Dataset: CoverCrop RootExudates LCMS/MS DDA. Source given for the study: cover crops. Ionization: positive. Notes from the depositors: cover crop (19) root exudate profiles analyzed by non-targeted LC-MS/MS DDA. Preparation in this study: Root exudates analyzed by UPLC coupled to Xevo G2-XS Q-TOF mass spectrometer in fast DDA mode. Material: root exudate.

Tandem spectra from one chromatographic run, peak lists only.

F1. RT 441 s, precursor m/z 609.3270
194.1326 58
204.1039 60
279.1760 80
405.2207 100
468.3166 53
492.5850 72
497.1871 60
505.3129 46
509.8752 67
509.8972 61
527.1482 58
555.2694 46
591.3160 48
600.7894 91

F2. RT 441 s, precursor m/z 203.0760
91.0542 18
91.0606 19
115.0574 19
116.0531 9
116.0617 25
117.0678 10
129.0686 61
129.0782 14
130.0751 25
131.0863 100
133.0741 10
141.0765 15
142.0786 9
170.0750 8

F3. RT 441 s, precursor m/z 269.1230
143.0911 21
147.0904 27
171.0735 21
171.0823 39
175.0740 100
175.0839 30
176.0823 17
189.0897 62
189.1012 41
209.0955 17
211.1187 20
223.1237 22
236.1195 55
251.1452 90

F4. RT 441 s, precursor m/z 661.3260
174.0363 32
223.0960 33
290.1636 40
422.0791 33
458.3744 66
467.3898 90
538.1304 83
552.3646 42
558.6162 81
561.2788 55
575.2155 100
626.3521 39
644.5131 73
649.0132 39

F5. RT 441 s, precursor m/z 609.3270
89.0625 12
173.0748 11
279.1886 12
351.1585 13
356.0276 9
379.2057 19
423.2105 10
443.3214 10
453.3437 9
473.2658 12
564.8736 10
569.0231 13
604.0034 18
609.3288 100

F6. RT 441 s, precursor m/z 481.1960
201.0365 100
201.0480 18
212.1689 4
247.1125 3
303.1742 3
317.1465 3
318.1591 9
361.7802 5
419.2843 3
435.2236 3
440.2058 3
463.2517 4

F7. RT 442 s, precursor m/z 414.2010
105.0706 30
121.0645 9
146.0617 8
161.1334 20
162.0559 26
164.0752 21
190.0851 25
208.0942 11
208.1030 9
282.1873 100
283.1938 13
296.1995 9
296.2110 14
324.1995 30

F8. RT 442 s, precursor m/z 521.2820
83.0910 25
211.1200 37
223.1149 19
240.2458 22
292.1833 23
293.1705 23
461.2978 18
462.2312 18
462.3308 21
481.2118 98
481.2305 100
482.2388 21
504.3314 27
513.2847 22

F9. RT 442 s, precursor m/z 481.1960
201.0390 100
202.0397 6
203.0546 5
303.1805 2
318.1579 6
319.1670 3
463.3022 3
464.2862 3

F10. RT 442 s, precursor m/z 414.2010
105.0698 25
121.0679 21
149.0232 19
161.1325 41
161.1406 14
162.0553 29
164.0715 21
190.0862 43
208.0983 33
282.1854 100
283.1938 14
296.2021 27
324.1983 25
325.1995 13

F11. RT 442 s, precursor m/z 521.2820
201.0354 33
211.1119 37
216.1432 26
266.1138 34
278.1949 28
279.0904 55
292.1991 44
356.0836 32
363.8460 45
399.1369 28
452.2826 46
479.8836 40
481.2148 100
481.2329 92

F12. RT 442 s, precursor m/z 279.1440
173.0513 5
198.0983 8
201.0475 100
202.0492 8
211.1116 64
212.1131 5
212.1257 4
221.0966 56
222.1030 7
223.1120 13
235.1093 9
236.1188 10
237.1274 6
251.1448 5

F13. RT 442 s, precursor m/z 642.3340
332.2344 71
425.2810 62
448.4317 60
561.1005 77
598.8558 69
632.7895 68
634.8272 100
639.4749 64

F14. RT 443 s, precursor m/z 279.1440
173.0540 7
194.0946 3
201.0466 100
202.0504 6
211.1130 37
212.1194 6
221.0981 24
222.1012 4
223.1067 4
235.1103 8
235.1209 3
236.1205 6
237.1268 5
251.1524 3

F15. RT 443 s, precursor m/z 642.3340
131.0719 89
133.0901 94
180.0959 63
247.1500 61
299.1862 84
392.3052 61
474.2700 60
481.2311 65
521.1540 100
525.2884 63
588.3439 66
593.8420 71
624.3922 57
634.9195 57

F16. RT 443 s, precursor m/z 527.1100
114.0923 77
147.1250 62
256.1628 68
266.1220 72
266.2246 92
292.3080 78
305.1079 57
341.1575 57
386.1772 60
469.0943 95
486.2224 65
509.2225 68
509.2904 72
518.2534 100

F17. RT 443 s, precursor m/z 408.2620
112.1125 100
113.1168 4
211.1140 32
326.2051 3
367.1577 2

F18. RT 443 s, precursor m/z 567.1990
229.0443 9
229.0531 25
319.1658 34
320.1739 19
353.9351 9
395.0696 10
481.2364 13
511.1597 13
521.3145 10
522.3013 18
523.2312 100
524.2316 21
527.2297 9
531.2333 8

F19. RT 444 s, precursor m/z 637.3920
133.0907 73
177.1174 86
362.1285 100
404.2072 77
439.9925 78
455.2401 63
472.3259 69
520.2651 66
575.2693 60
583.8547 63
584.2404 72
595.2669 91
618.9224 69
630.3339 88

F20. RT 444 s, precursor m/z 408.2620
99.0500 3
112.1130 100
113.1132 3
145.1099 3
211.1124 29
212.1096 3
320.2072 7
327.2469 3
346.6739 3
350.1526 2
367.1386 3
367.1561 10
367.1739 3
391.2399 3

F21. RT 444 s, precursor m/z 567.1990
229.0487 26
253.1561 11
287.0485 18
318.1662 14
319.1696 26
345.1405 13
369.1075 13
377.2333 12
521.3016 46
523.2347 100
524.2350 23
527.1099 12
531.2822 11
549.3104 14

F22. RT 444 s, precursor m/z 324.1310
161.1397 36
170.1618 24
209.1061 26
234.1442 48
238.0935 45
241.0738 100
242.1186 26
256.1013 40
263.1074 97
263.1267 33
264.1094 30
283.1254 36
291.1391 81
306.1490 55

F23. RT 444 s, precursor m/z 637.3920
183.1432 64
222.1097 47
237.1385 73
280.1613 100
385.7241 48
414.1339 52
459.8729 64
471.2188 85
490.8262 65
521.2064 51
521.2245 59
551.1091 58
589.1960 49
620.7658 58

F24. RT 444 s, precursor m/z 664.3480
93.0734 71
133.1097 61
134.0906 86
193.0557 89
223.0724 64
280.9546 86
311.1971 86
393.2229 77
525.2231 100
616.3611 68
616.8132 86
620.3565 64
642.9493 91
646.2095 77

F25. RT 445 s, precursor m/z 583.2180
217.0945 4
237.1388 4
247.0665 23
261.0931 9
303.2469 4
345.1325 4
345.1508 15
359.1450 11
359.1574 29
359.1708 7
380.2015 4
483.2828 6
543.1492 100
544.1716 4

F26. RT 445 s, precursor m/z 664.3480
132.0386 43
166.0961 44
169.0940 66
207.0638 85
229.0532 47
269.1528 100
297.1908 49
406.1545 63
421.6826 51
465.9817 43
493.4269 54
620.3265 44
628.3051 49
646.3338 53

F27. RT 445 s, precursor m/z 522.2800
122.0667 75
278.1801 78
281.0925 73
331.1399 71
331.7681 96
384.1964 87
399.7823 98
430.0556 89
453.8379 91
461.3205 76
481.1075 100
487.3326 95
505.2592 73
513.2850 91

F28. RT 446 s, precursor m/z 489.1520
149.0215 66
149.0286 64
189.0555 43
205.1367 12
207.0631 75
207.0720 100
208.0690 13
247.0957 11
265.1087 93
265.1242 14
297.0401 40
355.0822 87
413.1144 22
471.1787 17

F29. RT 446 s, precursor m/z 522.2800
212.0434 52
213.1349 54
215.1271 68
263.2056 71
304.1880 49
309.7177 67
325.0754 67
339.1191 57
350.1695 56
361.2180 52
461.3019 61
494.2495 61
504.3886 100
505.2253 55

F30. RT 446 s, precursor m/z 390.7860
100.1151 43
111.0038 14
111.0145 20
129.0178 100
139.0020 15
196.1719 17
213.1989 21
248.2167 46
265.2231 22
349.1395 15
375.2505 18
375.2687 21
376.2693 21
378.3192 16

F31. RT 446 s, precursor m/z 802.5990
171.1430 1
241.0696 1
327.1497 1
413.1647 3
413.1787 7
442.2032 1
533.3041 2
553.8726 1
575.0922 2
598.2676 1
640.3208 1
724.3485 2
790.0163 4
802.6060 100

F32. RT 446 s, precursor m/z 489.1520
149.0238 58
150.0293 7
189.0565 21
207.0649 100
247.0952 8
247.1043 7
265.1044 28
297.0411 28
314.1440 8
340.0940 7
355.0882 34
413.1200 12
413.1375 8
489.1536 9

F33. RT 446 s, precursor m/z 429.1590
105.0730 47
121.0628 55
144.0665 60
201.1375 45
207.1435 51
241.1299 58
275.2270 52
280.2682 65
325.1643 66
339.1840 51
367.1755 46
389.1266 61
401.2631 100
403.2222 79

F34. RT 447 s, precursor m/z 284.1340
119.0867 35
133.1052 25
145.0987 24
145.1073 15
147.1163 100
147.1253 25
155.0901 22
157.1039 17
169.1164 12
207.1281 14
223.1449 11
229.0841 13
240.1467 13
240.2366 17

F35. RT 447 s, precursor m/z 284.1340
91.0610 22
105.0733 15
110.0666 15
119.0843 41
131.0845 19
145.1060 35
147.1150 100
147.1229 50
157.1038 17
159.1229 17
185.1321 17
189.0946 18
199.0840 15
215.0708 14

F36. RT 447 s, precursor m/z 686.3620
144.8510 54
186.1312 66
281.1916 96
310.1649 67
471.1555 61
472.1752 100
479.1595 56
517.6983 60
574.2863 93
597.4316 71
630.7793 59
651.2326 73
669.3840 84
682.1526 64

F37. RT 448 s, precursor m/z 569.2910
112.1176 31
114.0963 32
175.1400 33
325.1967 44
345.1281 70
406.0995 31
413.2452 31
443.2797 34
445.0596 32
480.2966 42
483.2720 31
511.1612 100
534.3780 37
552.2434 39

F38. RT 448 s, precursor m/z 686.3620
112.1127 34
133.0875 48
265.1140 43
335.2746 44
361.1640 45
388.8051 52
442.6814 35
500.2514 36
528.8035 40
592.8934 100
616.3482 36
627.2590 62
644.3688 40
677.0244 99

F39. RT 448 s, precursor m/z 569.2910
112.1104 32
143.0896 32
149.0264 52
156.1098 33
237.0975 57
243.1042 40
284.2265 35
300.1075 52
345.1307 57
366.6540 100
431.7142 82
511.1672 35
529.1324 32
552.2836 32

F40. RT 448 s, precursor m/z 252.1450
95.0659 21
127.0270 20
171.1020 24
180.1094 19
183.1228 18
194.0956 100
196.0625 21
196.1197 36
208.1216 20
211.1169 27
236.1427 41
236.1584 18
237.1380 17
237.1530 46

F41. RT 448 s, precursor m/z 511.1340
207.0637 16
207.0766 5
229.0484 22
265.1082 92
266.1039 5
266.1144 4
266.1256 3
305.0983 4
395.0700 4
395.0848 3
422.3201 3
453.1170 100
454.1180 15
470.2830 4

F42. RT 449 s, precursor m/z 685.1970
265.0989 100
355.0888 41
358.1669 40
379.1938 46
450.2050 54
461.1508 43
471.1624 90
474.2864 52
496.2480 37
587.2197 45
609.3805 39
645.2364 39
668.2012 58
668.3896 45

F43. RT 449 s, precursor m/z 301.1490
145.1015 100
157.1038 50
159.1138 50
173.0698 87
186.1342 51
197.0649 59
203.1056 62
204.1098 48
213.0879 50
213.1529 93
227.1791 50
253.1228 58
283.1684 95
283.1784 74

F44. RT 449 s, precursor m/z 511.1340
149.0246 7
156.0836 3
171.0066 3
207.0550 4
207.0687 23
208.0673 4
229.0400 7
229.0541 11
265.1072 100
266.1153 10
453.1152 71
454.1303 19
470.2859 3

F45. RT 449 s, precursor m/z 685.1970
80.0517 53
321.2612 68
361.6649 54
406.7755 67
471.1577 63
474.2469 85
493.7018 54
581.1797 57
590.2764 71
626.3226 74
627.1662 100
642.4520 75
657.4003 83
669.3912 63

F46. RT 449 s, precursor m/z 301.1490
105.0713 63
114.0928 59
115.0646 71
116.0780 62
131.0875 89
145.0971 63
145.1039 57
157.1047 77
163.0467 66
187.1300 84
189.0876 100
213.0892 69
268.0507 63
268.1449 70

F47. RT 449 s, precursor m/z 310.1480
93.9947 19
95.0869 34
175.0767 23
189.0565 45
189.0943 100
209.0988 17
211.0737 32
212.1169 16
229.0878 15
240.0745 14
265.1619 60
278.1548 53
278.1674 28
283.1419 16

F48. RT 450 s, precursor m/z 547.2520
177.1144 87
223.0860 51
265.1085 53
303.1417 48
313.1798 42
417.3400 100
431.1950 73
432.1896 45
445.2175 44
446.2043 45
462.2598 42
491.2100 60
509.0619 44
518.2437 58

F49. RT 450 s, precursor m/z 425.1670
100.1141 31
112.1132 40
114.0925 26
127.0743 31
163.1472 33
215.0490 29
256.2711 24
293.0576 36
342.1000 25
344.1378 23
379.1876 71
407.1821 100
408.2092 37
425.1694 87

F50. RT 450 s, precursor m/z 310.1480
171.0804 96
175.0778 51
189.0515 85
189.0933 88
195.1101 38
209.1380 31
211.0764 44
211.1170 55
212.1205 29
227.1081 100
247.1516 27
250.1387 34
265.1609 68
278.1585 69

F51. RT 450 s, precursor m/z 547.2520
211.1099 44
251.0986 67
253.1134 41
265.1065 58
272.1396 42
299.1508 59
329.1913 48
349.1469 50
384.2094 57
431.1891 100
445.2149 66
465.1793 41
477.2751 42
509.3215 58

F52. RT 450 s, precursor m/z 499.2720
115.0800 8
166.1200 15
212.1172 8
280.1996 17
286.2415 9
296.7503 9
337.1768 100
363.1321 8
418.2441 7
458.2474 7
459.2052 8
464.1746 9
478.0980 8
482.1932 7

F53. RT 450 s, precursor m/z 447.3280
114.0937 100
166.1268 40
189.0659 20
196.1709 36
210.1395 17
214.1875 19
266.2006 17
279.2036 20
326.2818 45
356.2711 18
366.3160 24
397.3204 19
407.2267 21
447.3243 70

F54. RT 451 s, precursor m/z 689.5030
114.0774 59
131.0976 49
157.0023 48
330.2657 65
362.8612 59
429.2398 43
473.2193 60
498.2236 46
516.1523 47
561.3204 83
580.1249 63
634.7827 100
655.7254 88
671.2963 66

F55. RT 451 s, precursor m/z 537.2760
135.0950 27
207.0946 31
211.1176 71
277.0331 28
330.1671 32
331.1438 29
353.1562 31
361.0761 29
414.3155 33
475.1888 37
485.7762 52
505.1927 29
516.2727 40
529.2896 100

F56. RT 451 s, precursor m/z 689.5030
101.0568 29
149.0289 43
209.0783 29
303.2475 31
313.1754 26
433.2251 26
455.2609 28
586.2578 100
602.9183 34
617.1317 29
630.2888 31
631.6166 32
644.4459 42
655.1661 29

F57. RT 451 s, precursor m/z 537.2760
256.1546 41
305.1944 60
314.0914 40
364.2570 40
417.2167 69
456.1155 77
499.7227 46
502.2608 46
510.2896 46
519.2794 52
519.4223 75
520.3101 87
529.2924 48
529.7745 100

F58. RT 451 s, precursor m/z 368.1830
111.0494 4
154.1244 32
213.0876 5
213.0951 5
214.0963 7
214.1082 7
215.1041 5
227.1139 4
269.1181 100
270.1136 5
270.1263 10
327.1944 18
327.2059 6
328.1956 5

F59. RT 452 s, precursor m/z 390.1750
79.0565 46
176.1032 57
187.1114 55
192.0546 44
235.0732 55
235.0828 42
264.1280 53
291.1558 51
315.1907 37
349.1437 100
349.1655 88
351.1543 51
363.2213 54
375.1767 64

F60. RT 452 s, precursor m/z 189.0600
91.0521 4
105.0715 36
115.0555 8
115.0627 12
116.0609 5
117.0694 5
127.0543 7
128.0623 100
129.0661 18
129.0827 4
130.0797 28
143.0872 17
145.1025 4
171.0799 16

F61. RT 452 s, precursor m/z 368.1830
114.0929 3
154.1237 20
155.1265 2
165.0905 3
213.0902 6
213.1005 6
214.0947 7
214.1080 5
227.1068 5
269.1188 100
270.1267 12
327.1896 7
327.2063 3
328.1915 6

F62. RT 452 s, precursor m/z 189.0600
91.0569 9
105.0730 54
115.0632 8
117.0705 9
127.0542 15
127.0593 9
128.0622 100
128.0699 23
129.0696 25
129.0806 16
130.0805 21
143.0849 11
143.0934 12
171.0777 12

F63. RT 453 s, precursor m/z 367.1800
100.1177 6
213.1420 6
214.0964 17
215.1129 7
244.0918 6
252.2704 7
269.1197 100
303.1631 7
308.1071 6
321.1374 10
321.1568 12
322.1497 7
327.1892 7
327.2167 11

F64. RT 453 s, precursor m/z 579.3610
225.1964 89
253.1961 77
254.1999 26
282.1810 44
310.1783 51
350.2440 28
378.2381 100
378.2561 48
423.2678 25
449.2832 29
466.3001 25
491.3214 28
494.2959 26
562.3524 32

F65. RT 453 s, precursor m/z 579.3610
112.1157 21
225.1930 67
225.2025 22
253.1915 48
254.1993 25
282.1816 40
350.2419 29
378.2399 100
381.2131 22
423.2548 23
423.2707 21
491.3209 25
492.3341 26
579.3629 76

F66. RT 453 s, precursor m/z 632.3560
117.0952 33
127.0750 35
229.0421 31
323.1631 84
371.2861 36
388.1906 39
417.0574 32
454.1874 32
469.1407 100
551.1494 58
591.1260 33
597.1842 31
600.3536 32
614.3517 38

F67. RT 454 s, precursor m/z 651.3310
149.1102 7
155.0791 10
281.1856 7
321.1538 9
333.2233 11
437.6850 15
518.0464 9
579.3824 10
581.1995 8
590.3868 7
607.3743 11
633.3966 7
634.4359 9
651.3400 100

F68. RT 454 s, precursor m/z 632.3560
117.0952 97
118.0976 46
175.1331 98
227.1353 55
233.1761 47
354.1885 44
414.1812 100
415.3470 49
419.2487 48
460.2739 67
544.8168 54
569.3424 47
602.7244 56
615.3090 65

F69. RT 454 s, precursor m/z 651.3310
155.0734 60
241.1077 30
241.1218 20
310.1906 18
321.1416 22
339.1218 21
342.2411 18
353.1777 100
353.1893 29
369.1690 23
398.2045 19
432.1883 20
529.2781 21
573.2296 21

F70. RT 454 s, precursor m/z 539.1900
135.0862 6
203.0799 16
207.0781 6
217.0966 8
221.1171 7
247.0685 39
247.0774 14
261.0848 95
301.1174 100
302.1198 9
315.1331 85
316.1323 7
316.1471 8
450.7085 6

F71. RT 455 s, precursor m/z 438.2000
123.1235 10
157.1104 12
192.0269 13
210.0530 12
254.2483 14
255.2496 36
339.1355 17
377.2819 25
394.1962 100
395.2000 17
397.1520 11
417.2065 10
421.1310 12
421.2239 14

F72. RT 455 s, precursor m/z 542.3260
210.1160 10
211.1135 68
211.1198 25
226.1412 16
244.1564 50
262.1682 25
281.1922 100
282.1950 9
397.2263 7
477.8641 8
499.3362 8
506.3260 12
507.3283 8
524.3539 13

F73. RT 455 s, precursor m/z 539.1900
171.1439 6
229.0700 5
247.0709 51
261.0883 78
262.0890 11
265.1070 9
301.1174 100
302.1204 15
315.1310 88
316.1357 13
337.2174 10
363.2295 6
365.2126 6
437.2343 6

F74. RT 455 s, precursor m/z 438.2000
117.0765 8
209.1172 15
222.1973 10
254.2480 26
255.2532 33
339.2401 9
351.0898 8
352.1197 9
394.2023 100
395.2075 10
409.3178 12
420.2650 8
429.7334 18
438.1979 28

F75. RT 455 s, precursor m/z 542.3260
211.1169 36
212.1069 15
226.1425 14
244.1545 30
281.1926 100
365.1639 11
373.2995 10
431.1871 10
460.2523 13
506.3264 11
514.2532 10
535.2965 10
536.7986 10
542.3336 16

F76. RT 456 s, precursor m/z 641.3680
184.1456 60
207.0635 47
283.2436 50
311.1716 100
370.2308 82
394.1800 83
456.2952 47
485.2763 49
490.8103 62
564.1733 50
607.2576 63
607.3356 53
616.3492 50
636.4194 78

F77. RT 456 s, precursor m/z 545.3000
98.8618 4
158.0850 3
211.1226 3
245.0460 8
399.2293 5
407.1025 3
425.3188 4
426.2623 100
426.2856 14
427.2701 29
445.2298 6
460.1800 4
473.9770 3
501.2473 3

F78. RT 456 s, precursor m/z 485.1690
211.1117 100
212.1118 6
212.1221 3
223.1098 4
237.1369 3
241.1264 20
279.1715 7
280.1794 3
285.1369 3
297.1960 3
337.1810 4
337.2488 3
343.1954 3
403.1156 3

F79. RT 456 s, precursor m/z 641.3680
229.0578 53
279.1750 63
334.1054 43
360.1720 58
368.2596 40
376.1925 63
438.2249 43
462.2298 57
471.1973 77
559.3531 47
575.3636 47
592.2792 38
616.3411 47
624.3249 100

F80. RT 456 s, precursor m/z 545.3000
114.1055 21
167.1219 15
241.1314 13
269.1521 12
340.2049 12
426.2594 100
426.2776 72
427.2753 62
445.3925 9
487.2546 10
502.1817 11
505.3186 9
509.3631 12
527.3040 9

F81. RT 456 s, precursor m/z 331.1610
157.1043 7
167.0458 6
171.0804 18
189.0916 100
190.0951 8
195.1140 17
195.1229 17
196.1240 8
203.1052 5
211.1127 7
211.1499 6
251.1821 15
253.1242 6
269.1890 17

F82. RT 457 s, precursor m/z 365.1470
98.1062 44
135.0423 37
149.0942 53
152.0101 48
157.1023 37
187.1227 69
211.1183 41
263.1294 56
266.1492 57
300.7276 37
324.1719 58
325.1900 100
331.2004 47
348.1844 52

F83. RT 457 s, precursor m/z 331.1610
123.1182 31
147.0452 35
157.1027 18
171.0793 29
189.0911 100
191.0724 22
196.1244 21
203.1149 32
209.1337 22
211.1120 24
249.1257 23
251.1808 19
267.1736 23
269.1870 34

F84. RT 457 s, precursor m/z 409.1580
112.1163 100
182.1659 45
259.1809 33
322.0497 33
327.1810 47
328.2379 34
336.2863 31
346.2588 37
347.2621 33
368.1566 51
369.1536 51
369.1725 97
373.1946 40
381.1602 32

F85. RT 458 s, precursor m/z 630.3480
133.0865 70
185.0812 100
199.1555 27
229.0515 45
259.1488 72
283.1730 26
313.1627 73
313.1767 43
327.1583 24
327.2134 39
503.2686 30
580.2543 34
608.2366 26
616.6931 37

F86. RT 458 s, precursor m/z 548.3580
89.0578 19
104.1087 20
133.0852 48
149.0258 24
200.1155 17
221.0939 28
239.1047 27
275.1951 29
293.1430 40
293.1587 100
294.1494 27
415.9789 24
443.7688 19
548.3572 55

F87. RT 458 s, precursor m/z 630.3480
133.0901 32
155.1498 19
185.0816 13
185.0908 18
229.0482 52
229.1052 12
259.1569 19
313.1574 26
327.2054 12
351.2191 12
357.2140 12
461.2872 20
518.3615 13
630.3392 100

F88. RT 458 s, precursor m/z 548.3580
133.0872 45
177.1144 42
187.1207 41
221.1051 25
279.1942 32
293.1514 100
315.1792 26
349.2685 44
403.3051 36
476.8904 28
481.2075 67
513.3446 32
531.3061 26
542.4102 28

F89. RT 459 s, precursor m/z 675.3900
117.0890 44
117.0961 27
132.0598 15
201.0601 20
229.0506 100
247.1044 17
281.0989 25
323.1526 16
327.2030 37
529.1653 22
553.0938 35
631.4148 19
647.3719 20
657.2845 24

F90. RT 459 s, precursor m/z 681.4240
207.0650 66
210.1201 65
219.1987 62
254.2133 66
312.2322 75
350.1682 96
442.2391 63
445.6906 62
478.1535 58
617.3780 62
635.0460 100
663.1334 58
663.3524 65
672.4637 66

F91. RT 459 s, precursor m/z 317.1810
95.0930 4
105.0736 5
121.1056 5
189.0935 4
199.1098 5
207.1177 5
213.1305 10
218.1243 7
225.1300 10
241.1984 7
271.2110 4
299.2040 100
300.1953 4
300.2072 8
